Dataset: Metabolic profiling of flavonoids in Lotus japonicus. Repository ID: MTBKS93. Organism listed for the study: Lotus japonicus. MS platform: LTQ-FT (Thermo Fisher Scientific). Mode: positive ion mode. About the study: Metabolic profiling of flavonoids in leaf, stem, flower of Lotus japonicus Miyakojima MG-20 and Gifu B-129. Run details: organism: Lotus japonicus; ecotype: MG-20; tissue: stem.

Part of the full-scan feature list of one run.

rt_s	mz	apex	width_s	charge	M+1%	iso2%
728	322.1079	5.5e4	8	-	-	-
731	352.1187	3.6e4	10	-	-	-
732	428.1780	3.1e4	9	1	15	-
737	332.1352	7.3e4	5	1	15	-
737	294.2610	1.9e4	16	-	-	-
742	272.1924	2.2e4	8	-	-	-
747	295.2684	5.7e4	15	-	-	-
750	322.1034	3.4e4	12	-	-	-
751	322.2965	2.1e4	79	-	-	-
754	250.2103	3.4e4	12	1	10	-
758	317.0968	5.0e4	6	-	-	-
760	303.1563	2.0e4	9	-	-	-
761	295.2684	5.9e4	22	-	-	-
766	252.2179	8.7e4	21	-	-	-
766	324.1037	4.4e4	4	-	-	-
767	250.2103	3.8e4	11	-	-	-
771	570.3083	2.7e4	9	1	29	-
771	295.1146	2.1e4	4	-	-	-
772	317.0967	1.2e5	6	1	9	-
772	964.3119	2.5e4	6	-	-	-
772	344.0901	2.3e4	13	-	-	-
772	384.0301	2.1e4	15	-	-	-
773	279.1560	2.4e4	4	-	-	-
774	381.1342	2.0e4	9	-	-	-
775	317.0968	1.2e5	6	1	9	-
778	272.1924	2.1e4	22	-	-	-
786	469.3557	8.0e4	81	1	28	5
788	322.1081	3.6e4	8	-	-	-
789	338.2550	7.2e4	5	-	-	-
789	335.0298	1.9e4	4	-	-	-
791	812.9954	3.2e4	32	1	31	-
791	314.0923	1.9e4	14	-	-	-
792	814.9928	8.0e4	33	1	31	91
792	321.0410	4.1e4	12	-	-	-
793	818.9870	3.9e4	33	1	34	-
793	465.3094	2.1e4	11	1	31	-
794	483.0680	1.1e5	33	-	-	-
794	284.1351	4.4e4	5	-	-	-
794	839.4126	3.1e4	10	1	47	-
794	326.2187	2.1e4	10	-	-	-
795	461.2628	4.8e4	7	1	19	-
795	319.1513	4.3e4	5	-	-	-
795	321.0410	3.3e4	4	-	-	-
795	398.2038	2.7e4	8	-	-	-
797	284.1352	5.5e4	6	1	11	-
797	316.0564	4.8e4	15	-	-	-
797	289.0906	3.7e4	9	-	-	-
798	319.1514	3.9e4	8	1	17	-
799	476.1398	3.7e4	8	1	16	-
799	471.1843	2.0e4	8	-	-	-
801	349.9946	7.1e4	28	-	-	-
802	271.1890	9.9e4	10	-	-	-
803	344.1566	2.3e4	9	-	-	-
805	335.0311	2.1e4	6	-	-	-
805	321.0409	4.0e4	4	1	12	-
805	250.2104	3.9e4	31	1	8	-
806	316.0563	5.4e4	4	-	-	-
806	402.0203	4.9e4	32	-	-	-
806	1146.7623	2.6e4	39	-	-	-
807	341.0473	2.8e4	26	-	-	-
807	263.0884	2.1e4	9	-	-	-
808	251.9855	2.3e4	27	-	-	-
809	380.0337	1.3e5	427	-	-	-
809	400.0234	9.1e4	32	1	13	-
809	404.0192	3.4e4	32	1	14	-
810	489.0854	4.4e4	30	1	17	-
810	358.9966	3.8e4	32	-	-	-
810	540.6150	2.4e4	14	3	80	-
811	316.0564	6.2e4	9	2	20	-
811	351.0024	5.1e4	32	1	10	-
811	378.0310	2.1e4	80	-	-	-
812	392.0292	4.9e4	32	1	13	-
812	469.0790	2.8e4	30	-	-	-
812	376.0341	2.3e4	72	-	-	-
813	360.9936	2.1e4	31	-	-	-
814	251.9855	2.2e4	6	-	-	-
815	250.2104	3.7e4	10	-	-	-
815	346.1623	3.2e4	11	1	17	-
817	375.1050	3.6e4	9	1	16	-
817	321.0410	3.4e4	6	-	-	-
818	335.0299	2.7e4	18	-	-	-
818	261.5430	2.6e4	11	-	-	-
819	392.1317	1.1e5	10	1	14	-
819	250.2104	3.8e4	4	-	-	-
819	522.0791	2.2e4	11	1	30	-
820	398.0078	3.8e4	11	-	-	-
820	400.0046	2.0e4	11	-	-	-
821	267.2370	2.4e4	8	-	-	-
823	252.2179	8.0e4	9	-	-	-
823	612.2115	2.0e4	17	-	-	-
824	322.2964	2.1e4	6	1	26	-
824	295.2684	5.1e4	10	1	10	-
830	267.2370	2.3e4	12	-	-	-
834	460.2423	4.5e4	7	1	17	-
835	338.2551	6.8e4	10	1	15	-
838	250.2103	3.7e4	15	-	-	-
838	275.1112	2.5e4	5	-	-	-
839	384.2244	2.4e4	8	-	-	-
842	314.5937	2.0e4	4	-	-	-
844	295.2684	6.1e4	26	-	-	-
844	267.2369	2.8e4	15	-	-	-
845	314.0923	1.2e5	8	2	23	-
845	627.1777	6.0e4	8	1	18	8
846	346.1622	4.7e4	7	1	15	-
848	270.1557	5.7e4	4	-	-	-
848	430.2818	2.4e4	8	-	-	-
851	252.2179	9.0e4	39	-	-	-
852	270.1558	1.1e5	8	1	11	-
852	527.2334	6.7e4	7	1	20	-
852	253.1292	6.1e4	8	-	-	-
852	505.2514	6.0e4	6	1	22	-
852	361.0486	3.0e4	10	-	-	-
859	250.2104	3.8e4	8	-	-	-
864	250.2103	3.9e4	9	-	-	-
869	269.1084	4.0e4	3	-	-	-
872	516.3050	3.1e4	7	1	22	-
873	267.2370	3.2e4	20	-	-	-
874	272.1251	2.0e4	5	-	-	-
875	250.2103	3.8e4	7	-	-	-
875	272.1923	2.4e4	6	-	-	-
877	276.1088	4.1e4	5	-	-	-
877	272.1252	2.5e4	7	-	-	-
877	321.1001	2.0e4	5	-	-	-
878	295.2684	6.0e4	11	-	-	-
879	649.2216	4.7e4	9	1	27	-
880	666.2484	3.2e4	9	1	29	-
880	671.2038	2.6e4	7	1	22	-
880	294.2611	2.0e4	41	-	-	-
882	386.2917	2.3e4	9	-	-	-
886	321.1001	6.9e4	8	-	-	-
886	295.2684	6.1e4	7	-	-	-
891	321.6018	2.9e4	13	-	-	-
891	272.1924	2.6e4	18	-	-	-
892	649.2215	2.6e4	8	-	-	-
893	250.2103	3.6e4	17	-	-	-
895	295.2684	5.8e4	8	-	-	-
895	272.1251	2.0e4	8	-	-	-
897	272.1924	2.7e4	13	-	-	-
902	252.2179	9.0e4	69	-	-	-
902	322.2964	2.1e4	56	-	-	-
906	466.2169	4.4e4	8	2	34	-
907	275.1112	3.0e4	5	-	-	-
909	321.6018	5.4e4	10	-	-	-
910	270.1558	5.5e4	5	-	-	-
910	253.1291	3.1e4	5	-	-	-
912	361.0486	2.7e4	8	-	-	-
913	275.1112	9.1e4	6	1	10	-
913	270.1558	7.5e4	5	1	13	-
913	253.1292	4.6e4	5	-	-	-
913	505.2513	3.6e4	6	1	23	-
913	527.2334	3.4e4	7	-	-	-
913	321.6017	8.0e4	5	-	-	-
913	250.2103	3.9e4	17	-	-	-
916	447.1612	7.6e4	10	2	39	-
916	321.0953	3.4e4	4	2	64	-
917	284.1000	3.5e4	8	-	-	-
920	453.1612	3.6e4	7	2	31	-
921	322.0981	7.5e4	10	2	23	-
922	284.1614	9.8e4	7	-	-	-
922	284.1000	8.2e4	7	1	11	-
922	267.0986	4.1e4	8	-	-	-
923	387.0488	2.2e4	7	-	-	-
924	267.2370	2.4e4	11	-	-	-
925	272.1924	2.7e4	18	-	-	-
926	250.2103	3.8e4	12	-	-	-
930	272.1924	2.6e4	18	-	-	-
937	451.1577	2.1e4	8	-	-	-
940	252.2179	9.1e4	12	-	-	-
942	300.1066	3.0e4	9	-	-	-
942	295.1512	2.6e4	10	-	-	-
945	295.2684	6.9e4	9	-	-	-
948	422.1133	3.8e4	9	1	16	-
950	250.2103	3.8e4	17	-	-	-
951	272.1924	2.7e4	24	-	-	-
951	322.2964	2.0e4	22	-	-	-
953	267.2370	2.2e4	8	-	-	-
954	363.2060	6.4e4	10	1	18	30
954	505.3634	2.2e4	56	-	-	-
955	382.1360	2.3e4	12	1	22	-
955	294.2606	2.2e4	8	-	-	-
955	354.2321	2.0e4	11	1	22	35
955	307.1431	1.9e4	10	-	-	-
957	336.3121	2.9e4	5	-	-	-
957	267.2370	2.4e4	6	-	-	-
959	250.2104	4.0e4	10	-	-	-
959	295.1511	3.4e4	7	1	14	-
959	300.1066	2.4e4	10	-	-	-
959	781.2650	2.2e4	11	1	35	-
960	313.1883	2.2e4	8	-	-	-
961	336.3122	3.1e4	7	1	18	-
962	322.2964	2.0e4	11	-	-	-
963	267.2370	2.6e4	15	-	-	-
966	295.2684	8.4e4	16	-	-	-
969	469.3557	1.3e5	99	1	29	-
970	252.2179	1.1e5	42	1	12	-
970	482.9835	3.3e4	273	1	19	-
970	348.1304	2.2e4	8	-	-	-
976	272.1924	2.8e4	9	-	-	-
986	322.2964	2.3e4	7	-	-	-
989	270.0958	2.2e4	3	-	-	-
990	250.2103	3.9e4	17	-	-	-
991	299.0749	2.1e4	5	-	-	-
992	252.2179	1.1e5	34	-	-	-
992	294.1195	2.2e4	9	-	-	-
993	265.1404	8.6e4	5	-	-	-
995	814.9925	6.9e4	11	1	30	93
995	397.0600	4.4e4	11	1	13	72
995	818.9867	3.6e4	11	1	30	35
995	267.0874	2.7e4	8	-	-	-
995	512.2474	2.1e4	8	-	-	-
996	495.2207	1.1e5	8	1	22	-
996	517.2029	7.8e4	8	1	22	-
996	526.1777	3.5e4	7	2	47	-
996	637.7481	3.4e4	6	2	56	-
996	402.6241	2.9e4	8	2	33	-
996	522.1806	2.4e4	8	2	43	-
996	539.1853	2.1e4	8	-	-	-
996	527.1761	1.9e4	6	2	82	-
997	390.6408	5.1e4	8	-	-	-
997	514.1944	4.8e4	8	2	46	-
997	250.2104	4.4e4	8	-	-	-
997	812.9953	2.7e4	11	1	29	-
999	272.1924	3.1e4	33	-	-	-
1003	295.2684	7.4e4	12	-	-	-
1003	294.2612	2.4e4	23	-	-	-
1005	267.2370	2.4e4	16	-	-	-
1007	336.3121	2.3e4	4	-	-	-
1012	295.2684	7.0e4	4	-	-	-
1013	282.2286	4.7e4	5	1	17	-
1014	322.2965	2.2e4	8	-	-	-
1016	282.2286	5.9e4	6	1	14	-
1020	250.2104	3.3e4	8	-	-	-
1024	295.2684	8.2e4	24	-	-	-
1025	272.1924	2.7e4	6	-	-	-
1026	250.2104	3.7e4	8	-	-	-
1030	272.1924	2.9e4	7	-	-	-
1036	294.2611	2.7e4	13	-	-	-
1040	374.1096	9.5e4	12	1	15	-
1041	252.2179	1.1e5	25	1	13	-
1041	295.2683	9.3e4	5	-	-	-
1041	294.2611	3.2e4	9	-	-	-
1045	295.2684	8.2e4	14	-	-	-
1050	322.2965	2.2e4	38	-	-	-
1051	250.2104	3.8e4	24	-	-	-
1054	455.1779	2.3e4	13	1	22	-
1055	252.2179	1.1e5	8	-	-	-
1058	295.2684	7.8e4	6	-	-	-
1059	322.2965	2.2e4	13	-	-	-
1061	252.2179	1.0e5	16	-	-	-
1069	386.1673	2.4e4	14	-	-	-
1072	295.2684	7.3e4	11	-	-	-
1075	267.2370	2.8e4	27	-	-	-
1075	294.2609	2.3e4	6	-	-	-
1076	325.0906	3.6e4	5	-	-	-
1076	250.2104	4.0e4	25	-	-	-
1077	295.2684	7.3e4	6	-	-	-
1077	279.1561	5.9e4	4	-	-	-
1077	272.1924	3.1e4	17	-	-	-
1077	439.1941	2.3e4	11	-	-	-
1078	284.1115	5.1e4	5	1	12	-
1080	545.2342	2.7e4	6	-	-	-
1081	586.2134	5.0e4	8	1	24	-
1081	627.1927	1.9e4	9	1	27	-
1082	325.0907	5.4e4	10	1	15	-
1082	320.1352	3.3e4	12	-	-	-
1084	289.0928	3.5e4	4	-	-	-
1088	267.2370	2.7e4	26	-	-	-
1088	334.1508	2.0e4	4	-	-	-
1089	295.2684	7.5e4	10	-	-	-
1089	312.0782	2.4e4	5	-	-	-
1091	290.0963	9.8e4	5	-	-	-
1091	289.0889	3.6e4	5	-	-	-
1092	250.2104	3.9e4	17	-	-	-
1094	334.1511	5.3e4	10	1	15	-
1094	594.2060	2.9e4	9	1	28	-
1094	299.5813	2.7e4	11	2	23	-
1094	399.0094	2.1e4	12	-	-	-
1095	397.0125	3.7e4	12	-	-	-
1095	299.5828	2.3e4	12	2	27	-
1095	639.0932	2.2e4	8	-	-	-
1095	897.3710	4.5e4	15	1	52	15
1095	277.1406	2.6e4	7	-	-	-
1096	570.1825	2.3e4	9	-	-	-
1096	282.0960	2.1e4	6	-	-	-
1098	552.1457	3.1e4	10	-	-	-
1098	451.2798	3.0e4	121	-	-	-
1100	250.2104	3.7e4	6	1	9	-
1101	360.2032	7.2e4	10	1	17	-
1101	425.1938	6.5e4	8	1	20	-
1103	252.2179	1.1e5	30	-	-	-
1103	372.2397	7.0e4	9	1	19	-
1104	480.9858	6.2e4	271	-	-	-
1104	478.9885	4.9e4	269	-	-	-
1106	272.1924	3.1e4	9	-	-	-
1107	432.2247	2.7e4	12	1	25	-
1110	295.2684	8.6e4	9	-	-	-
1116	469.3557	1.1e5	35	-	-	-
1116	294.2612	3.4e4	27	-	-	-
1116	322.2965	2.5e4	51	-	-	-
1116	272.1925	2.3e4	11	-	-	-
1118	323.0886	5.5e4	17	1	18	-
1118	470.3591	2.9e4	40	1	15	-
1118	267.2370	2.7e4	13	-	-	-
1119	252.2179	1.3e5	22	1	13	-
1119	587.2474	4.1e4	9	1	30	-
1122	444.1495	9.6e4	10	1	20	-
1123	267.2371	2.6e4	6	-	-	-
1124	422.1675	2.7e4	9	-	-	-
1125	250.2104	4.0e4	26	-	-	-
1127	279.1562	3.3e4	4	-	-	-
1127	284.1116	3.0e4	4	-	-	-
1128	252.2179	1.1e5	9	-	-	-
1130	272.1924	3.0e4	6	-	-	-
1131	279.1561	3.9e4	6	-	-	-
1131	284.1115	3.0e4	4	-	-	-
1131	267.2370	2.7e4	10	-	-	-
1131	262.1295	2.6e4	11	-	-	-
1133	277.1404	3.1e4	4	-	-	-
1134	260.1135	2.4e4	5	-	-	-
1134	284.1116	3.0e4	8	-	-	-
1136	279.1562	3.8e4	7	-	-	-
1137	278.1438	4.7e4	4	-	-	-
1137	267.2369	2.8e4	5	-	-	-
1139	543.2187	3.6e4	12	1	25	-
1139	322.2965	2.2e4	56	-	-	-
1139	598.2139	2.0e4	9	-	-	-
1139	372.0292	2.0e4	16	-	-	-
1139	376.0341	2.0e4	40	-	-	-
1140	368.0334	5.2e4	27	-	-	-
1140	370.0304	3.1e4	24	-	-	-
1141	301.1407	5.3e4	5	-	-	-
1141	282.0928	2.7e4	6	-	-	-
1143	521.2366	4.7e4	14	-	-	-
1143	536.2363	3.5e4	5	-	-	-
1143	939.9748	2.6e4	22	2	85	-
1144	572.1332	2.6e4	21	-	-	-
1144	619.2221	2.5e4	18	-	-	-
1144	260.1116	2.4e4	7	-	-	-
1145	679.7323	1.2e5	13	1	44	40
1145	279.0875	6.4e4	17	-	-	-
1145	416.6274	4.6e4	19	-	-	-
1145	270.6020	3.8e4	7	2	32	-
1145	268.1245	2.7e4	12	-	-	-
1145	422.6223	2.7e4	17	2	34	-
1145	660.7543	2.3e4	14	-	-	-
1145	927.8607	2.2e4	10	-	-	-
1146	797.3031	1.3e5	12	2	62	-
1146	305.1720	1.0e5	13	-	-	-
1146	546.1812	9.7e4	15	2	62	-
1146	675.7352	8.2e4	11	2	73	-
1146	301.1408	7.0e4	5	1	20	-
1146	551.6783	5.0e4	16	1	53	-
1146	805.2891	3.9e4	10	2	81	-
1146	298.0701	3.5e4	18	-	-	-
1146	422.1678	3.2e4	13	-	-	-
1146	868.3925	3.0e4	20	1	66	-
1146	939.8417	2.4e4	11	2	81	-
1146	934.8441	1.9e4	12	2	103	-
1147	270.6026	4.1e4	15	2	30	-
1147	421.6230	3.9e4	18	-	-	-
1147	938.8408	2.9e4	13	2	100	-
1147	557.1775	2.7e4	15	-	-	-
1147	581.1436	2.6e4	17	-	-	-
1147	543.1794	2.4e4	19	-	-	-
1147	680.2339	8.7e4	13	1	53	28
1147	809.2864	7.2e4	13	2	80	-
1147	563.1860	6.8e4	19	1	23	-
1147	259.6109	5.6e4	13	2	21	-
1147	627.1412	3.5e4	18	1	19	-
1147	268.1257	2.3e4	13	-	-	-
1147	545.6773	2.1e4	10	-	-	-
1148	301.1407	6.7e4	5	-	-	-
1148	926.8577	4.3e4	12	2	93	-
1148	810.7869	3.5e4	11	2	96	-
1148	670.7579	2.3e4	11	-	-	-
1149	551.1764	8.5e4	15	1	56	-
1149	420.6244	6.8e4	17	2	39	-
1149	459.1997	4.5e4	11	-	-	-
1149	291.0709	2.2e4	21	-	-	-
1150	250.2104	4.6e4	24	-	-	-
1150	376.0343	2.0e4	11	-	-	-
1151	408.6410	9.0e4	20	2	38	-
1151	603.1744	2.5e4	22	-	-	-
1153	372.0291	2.4e4	10	-	-	-
1154	355.1515	7.1e4	10	1	17	-
1155	252.2180	1.1e5	23	-	-	-
1155	814.9931	3.4e4	27	-	-	-
1156	287.0737	1.9e4	23	-	-	-
1157	408.1519	3.3e4	24	-	-	-
1160	295.2684	7.3e4	7	1	12	-
1160	502.1555	4.1e4	8	-	-	-
1162	252.2179	1.1e5	25	-	-	-
1162	272.1925	3.4e4	37	-	-	-
1162	382.1723	2.7e4	9	-	-	-
1165	295.2684	8.0e4	7	-	-	-
1165	250.2103	4.1e4	10	-	-	-
1171	295.2685	7.8e4	12	1	9	-
1171	470.3591	2.7e4	26	-	-	-
1171	294.2612	2.6e4	32	-	-	-
1174	260.1138	6.2e4	3	-	-	-
